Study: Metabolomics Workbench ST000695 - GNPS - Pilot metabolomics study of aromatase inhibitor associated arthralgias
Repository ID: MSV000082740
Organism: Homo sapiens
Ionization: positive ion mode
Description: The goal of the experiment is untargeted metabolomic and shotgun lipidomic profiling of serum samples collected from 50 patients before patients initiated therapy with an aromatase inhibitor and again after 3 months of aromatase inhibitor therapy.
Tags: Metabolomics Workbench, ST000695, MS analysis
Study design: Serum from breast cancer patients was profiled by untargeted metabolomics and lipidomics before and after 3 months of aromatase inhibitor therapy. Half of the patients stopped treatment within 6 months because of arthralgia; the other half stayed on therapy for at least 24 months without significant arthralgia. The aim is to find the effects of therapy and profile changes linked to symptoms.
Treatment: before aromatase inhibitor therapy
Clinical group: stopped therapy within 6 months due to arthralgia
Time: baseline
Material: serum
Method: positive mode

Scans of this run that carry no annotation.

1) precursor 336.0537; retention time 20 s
71.035 = 110
88.060 = 95
105.084 = 28
124.031 = 13
141.056 = 34
177.033 = 1000
194.060 = 14
230.036 = 43
283.031 = 101
319.126 = 19

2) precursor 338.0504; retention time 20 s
71.038 = 176
73.036 = 33
88.064 = 173
90.060 = 23
105.090 = 33
107.088 = 18
124.040 = 17
177.043 = 1000
179.041 = 880
196.067 = 45
230.049 = 21
232.044 = 75
283.047 = 26
285.048 = 125

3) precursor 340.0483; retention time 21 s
71.038 = 151
73.036 = 65
88.064 = 116
90.062 = 72
105.093 = 27
126.040 = 25
177.043 = 347
179.040 = 1000
181.038 = 331
198.068 = 16
232.041 = 61
234.042 = 35
285.047 = 62
287.048 = 86

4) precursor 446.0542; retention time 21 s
88.064 = 96
177.043 = 711
179.040 = 1000
181.038 = 236
232.042 = 169
234.040 = 89
283.049 = 184
285.046 = 617
287.045 = 412
336.052 = 81
338.050 = 441
340.048 = 555
342.047 = 71
391.058 = 73

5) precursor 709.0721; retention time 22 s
177.041 = 217
283.049 = 283
285.050 = 207
336.053 = 730
338.048 = 658
389.053 = 291
391.049 = 515
442.059 = 580
444.054 = 863
495.060 = 480
497.060 = 1000
550.060 = 222
603.060 = 222
603.080 = 168

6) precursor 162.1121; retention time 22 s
57.032 = 193
58.065 = 184
59.076 = 65
59.082 = 65
60.081 = 678
85.026 = 649
102.087 = 709
103.034 = 916
120.960 = 1000

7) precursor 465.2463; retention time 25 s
112.897 = 33
120.967 = 34
136.939 = 292
202.972 = 66
218.943 = 167
284.973 = 136
292.872 = 12
300.948 = 398
366.975 = 35
367.038 = 24
382.953 = 63
383.006 = 14
414.883 = 17
465.245 = 1000

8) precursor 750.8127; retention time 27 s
136.939 = 204
234.917 = 218
292.878 = 1000
300.945 = 262
308.845 = 306
316.919 = 374
332.893 = 425
414.906 = 192
472.855 = 465
488.819 = 250
554.856 = 352
570.829 = 932
610.878 = 342
652.825 = 443

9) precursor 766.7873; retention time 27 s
234.916 = 373
276.900 = 260
292.873 = 1000
308.845 = 455
316.923 = 536
332.890 = 363
390.856 = 325
414.897 = 250
472.855 = 726
488.827 = 955
570.834 = 906
586.808 = 620
594.869 = 444
668.812 = 832

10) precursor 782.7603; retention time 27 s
292.874 = 425
308.850 = 769
316.923 = 261
332.891 = 235
488.822 = 344
504.808 = 382
512.870 = 209
586.809 = 866
602.782 = 430
610.849 = 322
684.400 = 197
684.776 = 276
733.425 = 667
782.763 = 1000

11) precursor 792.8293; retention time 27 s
234.918 = 302
316.923 = 432
318.918 = 365
332.895 = 252
334.892 = 219
416.900 = 323
496.905 = 353
498.897 = 449
514.873 = 465
594.873 = 226
596.877 = 628
612.847 = 625
694.852 = 245
792.828 = 1000

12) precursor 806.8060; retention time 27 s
136.940 = 140
218.945 = 123
234.918 = 524
316.921 = 529
332.894 = 940
414.895 = 477
430.873 = 140
512.873 = 875
528.850 = 486
610.850 = 1000
626.834 = 450
708.830 = 274
746.777 = 101
806.806 = 962

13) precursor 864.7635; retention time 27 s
292.876 = 502
308.852 = 212
332.895 = 344
472.855 = 291
488.825 = 415
512.879 = 159
570.820 = 183
570.842 = 339
586.805 = 481
668.808 = 392
684.777 = 163
766.761 = 248
766.789 = 486
864.770 = 1000

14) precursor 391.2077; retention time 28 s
112.896 = 300
136.940 = 57
149.025 = 20
194.902 = 6
211.008 = 6
218.942 = 6
268.138 = 10
292.877 = 375
293.088 = 67
293.133 = 14
308.844 = 7
331.069 = 7
391.210 = 1000

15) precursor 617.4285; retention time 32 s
133.084 = 79
177.109 = 57
231.106 = 87
231.169 = 74
299.138 = 116
409.166 = 113
410.171 = 74
425.132 = 1000
426.140 = 324
453.169 = 111
453.191 = 66
608.928 = 54
615.392 = 54
617.428 = 782

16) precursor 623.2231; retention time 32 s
219.171 = 123
220.176 = 65
237.077 = 29
325.093 = 108
337.091 = 65
376.936 = 38
388.189 = 40
425.134 = 534
427.136 = 255
463.086 = 36
524.965 = 39
562.969 = 29
563.130 = 57
623.223 = 1000

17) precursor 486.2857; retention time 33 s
83.088 = 15
83.094 = 23
100.114 = 193
100.127 = 29
121.063 = 15
145.120 = 49
159.142 = 26
191.147 = 19
203.165 = 19
371.238 = 26
387.180 = 102
469.319 = 18
469.343 = 180
486.285 = 1000

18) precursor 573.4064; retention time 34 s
147.100 = 64
177.112 = 42
191.123 = 44
310.244 = 75
409.148 = 65
425.127 = 88
453.166 = 181
475.165 = 46
513.096 = 48
513.171 = 349
524.831 = 49
538.396 = 74
564.893 = 240
573.408 = 1000

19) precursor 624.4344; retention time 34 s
219.170 = 76
237.083 = 70
238.094 = 40
279.172 = 54
293.184 = 44
325.099 = 90
387.168 = 121
389.175 = 70
389.185 = 64
425.145 = 106
453.159 = 137
615.929 = 143
622.341 = 48
624.442 = 1000

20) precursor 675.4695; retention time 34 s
289.122 = 56
289.135 = 81
409.164 = 54
425.136 = 700
427.129 = 38
427.148 = 50
437.192 = 607
453.169 = 704
454.169 = 59
455.165 = 140
456.166 = 65
457.174 = 59
666.959 = 84
675.475 = 1000

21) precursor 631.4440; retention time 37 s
89.061 = 11
159.139 = 11
415.206 = 11
416.215 = 14
416.232 = 11
425.134 = 11
437.191 = 1000
437.285 = 10
453.169 = 72
622.940 = 21
631.446 = 285

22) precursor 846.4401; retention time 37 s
119.086 = 123
135.080 = 40
281.138 = 86
295.117 = 20
397.199 = 20
413.887 = 10
415.209 = 1000
432.236 = 401
846.439 = 146

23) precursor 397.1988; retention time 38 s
69.039 = 15
91.052 = 53
117.072 = 30
119.085 = 1000
133.063 = 21
133.070 = 32
150.024 = 28
151.074 = 11
171.109 = 134
199.106 = 39
256.959 = 60
380.293 = 72

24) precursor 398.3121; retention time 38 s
57.072 = 29
59.053 = 50
89.059 = 55
101.096 = 43
115.110 = 48
119.084 = 152
133.084 = 66
145.122 = 42
159.137 = 90
191.131 = 35
203.168 = 50
283.181 = 34
381.286 = 628
398.309 = 1000

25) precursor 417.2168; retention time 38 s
79.056 = 12
91.052 = 11
92.058 = 18
107.084 = 17
117.065 = 19
119.086 = 756
120.089 = 488
121.092 = 155
133.069 = 14
135.079 = 57
136.083 = 30
282.143 = 19
399.207 = 21
417.218 = 1000

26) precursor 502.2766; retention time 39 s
59.055 = 7
88.078 = 201
119.085 = 125
135.075 = 15
255.065 = 28
281.125 = 7
281.140 = 22
415.206 = 321
485.355 = 19
502.282 = 1000

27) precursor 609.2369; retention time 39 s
116.968 = 92
134.980 = 34
152.989 = 19
195.036 = 1000
437.188 = 11
609.239 = 337

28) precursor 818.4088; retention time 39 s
105.071 = 11
119.086 = 101
135.081 = 30
267.122 = 15
281.139 = 53
295.115 = 11
387.180 = 190
397.199 = 18
404.206 = 98
415.212 = 1000
432.239 = 463
818.409 = 149

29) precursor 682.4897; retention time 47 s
119.084 = 83
135.080 = 33
251.184 = 37
268.207 = 58
415.210 = 502
432.239 = 156
437.193 = 31
438.209 = 28
453.174 = 41
454.163 = 29
454.182 = 27
455.172 = 30
673.958 = 39
682.482 = 1000

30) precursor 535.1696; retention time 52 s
248.998 = 24
256.966 = 33
414.958 = 31
437.196 = 106
453.168 = 1000
475.139 = 170
475.166 = 66
